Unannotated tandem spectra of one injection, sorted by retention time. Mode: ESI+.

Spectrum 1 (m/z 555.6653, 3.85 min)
INTENSE, above 30% of base peak: 89.060,133.085,177.114,221.137. MODERATE, 10-30%: 119.090,144.074,146.101,155.102,166.093,169.108,188.105,215.128,216.136,232.144,243.119,254.157,263.143,265.140,291.138,309.181,320.182,405.202.

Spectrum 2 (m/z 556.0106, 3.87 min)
INTENSE, above 30% of base peak: 89.061,155.098. MODERATE, 10-30%: 133.087,134.089,166.091,177.115,188.101,199.124,215.131,221.143,254.149,323.853. FAINT, below 10%: 80.057,143.048,232.127,259.166,265.166,309.665,329.123,401.198,416.213,430.163.

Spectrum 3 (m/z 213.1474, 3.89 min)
INTENSE, above 30% of base peak: 213.146. MODERATE, 10-30%: 200.094. FAINT, below 10%: 79.058,97.993,123.092,138.045,153.060,153.133,172.954,179.105,211.040.

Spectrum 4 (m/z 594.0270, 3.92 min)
INTENSE, above 30% of base peak: 89.062,133.087,177.114. MODERATE, 10-30%: 80.056,87.046,124.081,132.103,144.079,166.094,168.106,175.099,197.110,221.144,247.132,265.175,285.848,298.169,299.154,333.096,349.122,367.866,447.042.

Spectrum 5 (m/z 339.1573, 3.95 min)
INTENSE, above 30% of base peak: 339.155. MODERATE, 10-30%: 256.160. FAINT, below 10%: 116.005,117.071,131.087,159.000,196.937,207.044,209.046,215.072,216.122,218.925,235.021,237.138,258.112,260.891,287.091,293.890,303.184,304.173,313.014,334.012.

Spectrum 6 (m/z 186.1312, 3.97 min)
INTENSE, above 30% of base peak: 163.116. MODERATE, 10-30%: 127.094,159.127,181.125,182.132,186.131. FAINT, below 10%: 99.061,121.067,129.075,140.095,145.105,159.172,162.005,163.089,165.111,181.942.

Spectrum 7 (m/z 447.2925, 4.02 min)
INTENSE, above 30% of base peak: 428.320,447.296. MODERATE, 10-30%: 161.131,430.335. FAINT, below 10%: 107.090,149.076,154.089,188.153,190.042,210.054,210.998,219.021,225.052,235.060,244.926,266.029,277.039,295.102,305.082,424.995,429.326,430.086.

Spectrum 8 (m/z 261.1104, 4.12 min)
INTENSE, above 30% of base peak: 261.112. MODERATE, 10-30%: 180.968,259.017. FAINT, below 10%: 116.062,123.115,129.069,141.132,143.108,149.018,197.012,207.107,217.907,226.121,242.008,250.962,259.110.

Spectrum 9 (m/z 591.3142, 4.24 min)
INTENSE, above 30% of base peak: 299.142,466.233,467.239,591.323. MODERATE, 10-30%: 406.223,465.221,468.240. FAINT, below 10%: 133.087,199.102,253.131,269.140,273.124,297.143,298.047,300.149,319.165,334.198,360.188,407.215,448.210,574.002,589.299.

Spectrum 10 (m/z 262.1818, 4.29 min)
INTENSE, above 30% of base peak: 86.098,262.184. MODERATE, 10-30%: 133.064,161.903,165.135,252.048. FAINT, below 10%: 176.000,177.094,178.094,180.851,184.988,195.963,203.025,226.123,231.031.

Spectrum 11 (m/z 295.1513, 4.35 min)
INTENSE, above 30% of base peak: 295.153. MODERATE, 10-30%: 107.084. FAINT, below 10%: 81.074,107.049,115.058,121.094,123.114,135.122,141.076,148.087,153.128,162.139,189.102,194.010,211.049,230.882,253.989,256.866,268.163,277.158,280.071,293.106.

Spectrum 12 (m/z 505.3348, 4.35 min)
INTENSE, above 30% of base peak: 505.334. FAINT, below 10%: 99.986,131.088,159.047,171.122,178.113,185.128,199.093,213.097,235.063,265.177,277.153,289.099,326.179,395.130,397.072,444.304,454.286,466.441,476.276,500.961,503.187.

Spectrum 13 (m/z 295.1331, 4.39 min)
INTENSE, above 30% of base peak: 121.065,149.061,295.135. MODERATE, 10-30%: 107.049,147.081. FAINT, below 10%: 91.053,98.043,108.050,122.072,133.065,148.084,148.885,149.112,150.066,153.134,171.081,175.080,188.086,189.007,213.149,235.131,277.191.

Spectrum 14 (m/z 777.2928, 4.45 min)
INTENSE, above 30% of base peak: 777.296. MODERATE, 10-30%: 149.023,166.095,193.055,197.128,324.925,335.258,365.211,397.224,483.960,485.136,501.051,509.293,524.291,555.814,636.052,640.129,657.250,687.608,773.382. FAINT, below 10%: 563.189,672.718.

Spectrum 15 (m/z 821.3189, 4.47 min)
INTENSE, above 30% of base peak: 821.312. MODERATE, 10-30%: 157.124,185.029,225.063,237.967,289.147,309.196,354.156,385.091,410.077,620.067,817.364. FAINT, below 10%: 129.068,195.053,405.045,452.307,509.252,541.005,598.582,801.092,805.284,817.500.

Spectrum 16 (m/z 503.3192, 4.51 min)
INTENSE, above 30% of base peak: 503.319. MODERATE, 10-30%: 242.995,261.148,293.097. FAINT, below 10%: 117.069,134.061,183.114,195.121,201.127,223.101,231.141,265.178,294.109,384.146,399.156,418.160,418.237,443.258,466.188,476.153,500.308,501.384.

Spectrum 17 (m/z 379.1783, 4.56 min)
INTENSE, above 30% of base peak: 379.173. MODERATE, 10-30%: 177.127,259.135,319.158,320.153,321.171,359.057. FAINT, below 10%: 107.087,133.106,135.122,149.010,159.121,175.013,177.008,218.975,240.140,241.158,261.154,277.129,289.181,301.165,357.226.

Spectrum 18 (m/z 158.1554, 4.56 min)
INTENSE, above 30% of base peak: 158.155. MODERATE, 10-30%: 130.067,141.065. FAINT, below 10%: 74.925,97.102,102.093,115.945,127.052,131.083,146.966,152.023,153.957.

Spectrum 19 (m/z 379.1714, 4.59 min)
INTENSE, above 30% of base peak: 121.103,379.175. MODERATE, 10-30%: 177.127,237.151,319.145,320.158. FAINT, below 10%: 81.082,93.071,123.105,123.120,135.110,137.133,158.932,175.094,194.153,218.877,238.159,300.194,307.674,319.106,321.183,331.211.

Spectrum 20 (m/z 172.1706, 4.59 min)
INTENSE, above 30% of base peak: 172.171. MODERATE, 10-30%: 130.006,155.039. FAINT, below 10%: 81.072,131.927,136.933,148.973.

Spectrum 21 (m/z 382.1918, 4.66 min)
INTENSE, above 30% of base peak: 121.104,161.135,321.169,382.191. MODERATE, 10-30%: 80.056,81.073,110.108,129.079,179.142,183.158,201.127,203.142,219.933,239.165,253.096,261.956,310.069,316.817,361.030,369.756. FAINT, below 10%: 203.127,321.221.

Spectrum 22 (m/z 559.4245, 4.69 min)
INTENSE, above 30% of base peak: 117.093,175.137,233.173,541.393. MODERATE, 10-30%: 274.999,308.162,316.192,331.244,334.081,367.267,375.965,395.149,463.880,465.155,465.565,465.837,483.805,500.424,505.191,522.062,538.701,559.418.

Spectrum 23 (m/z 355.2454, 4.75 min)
INTENSE, above 30% of base peak: 355.248. FAINT, below 10%: 77.007,79.057,102.054,116.018,116.077,133.105,135.121,143.054,186.983,204.886,226.044,236.920,274.108,279.132,279.159,313.285,314.076,314.296,353.115,353.169,353.229.

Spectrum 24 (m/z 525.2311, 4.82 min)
INTENSE, above 30% of base peak: 525.239. MODERATE, 10-30%: 405.187,406.180,465.212. FAINT, below 10%: 95.051,117.075,145.101,173.001,192.881,200.934,306.088,337.026,337.206,343.136,345.178,361.170,369.144,399.147,431.131,440.089,480.151,480.259.

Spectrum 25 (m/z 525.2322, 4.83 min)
INTENSE, above 30% of base peak: 525.234. MODERATE, 10-30%: 203.144,345.164,465.213. FAINT, below 10%: 132.088,139.111,141.085,145.080,187.149,193.020,210.900,277.140,278.151,305.132,389.223,405.181,405.940,412.983,419.266,466.121,473.198,486.088.

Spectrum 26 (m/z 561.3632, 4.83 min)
INTENSE, above 30% of base peak: 561.361. MODERATE, 10-30%: 161.136,288.145,453.006,524.012,558.428. FAINT, below 10%: 95.088,133.086,174.084,184.077,272.938,279.146,301.929,309.030,312.675,391.174,431.761,455.306,483.317,485.261,558.310,559.435.

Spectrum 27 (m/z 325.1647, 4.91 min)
INTENSE, above 30% of base peak: 325.161. MODERATE, 10-30%: 115.962,229.977,265.140,323.164. FAINT, below 10%: 81.071,94.072,117.049,127.075,145.099,155.972,174.999,199.058,236.813,247.133,249.185,250.883,261.139,283.099,291.877,303.011,307.241.

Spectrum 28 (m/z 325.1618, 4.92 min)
INTENSE, above 30% of base peak: 325.165. MODERATE, 10-30%: 105.035,265.142,323.186. FAINT, below 10%: 85.070,97.066,98.984,101.024,124.119,164.934,173.157,245.163,257.145,262.918,262.999,263.152,264.169,303.069,307.149,307.241,310.864,323.223.

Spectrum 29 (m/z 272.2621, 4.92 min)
INTENSE, above 30% of base peak: 272.259. MODERATE, 10-30%: 104.072,256.267. FAINT, below 10%: 95.088,181.021,188.921,195.016,219.245,221.136,240.155,254.269.

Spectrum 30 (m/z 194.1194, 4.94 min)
INTENSE, above 30% of base peak: 179.097,194.117. MODERATE, 10-30%: 135.044,166.087. FAINT, below 10%: 96.079,99.985,123.119,151.065,167.070,171.008,192.114.

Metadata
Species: Homo sapiens
Mass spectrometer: maXis
Study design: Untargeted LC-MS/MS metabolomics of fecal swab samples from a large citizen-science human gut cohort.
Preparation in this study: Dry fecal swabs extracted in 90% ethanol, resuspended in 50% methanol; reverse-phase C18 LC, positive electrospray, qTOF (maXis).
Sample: extract: 90% ethanol, resuspended in 50% methanol; material: feces; clinical group: unhealthy (not otherwise specified)
Dataset: AmericanGut3K dataset
Keywords: Fecal
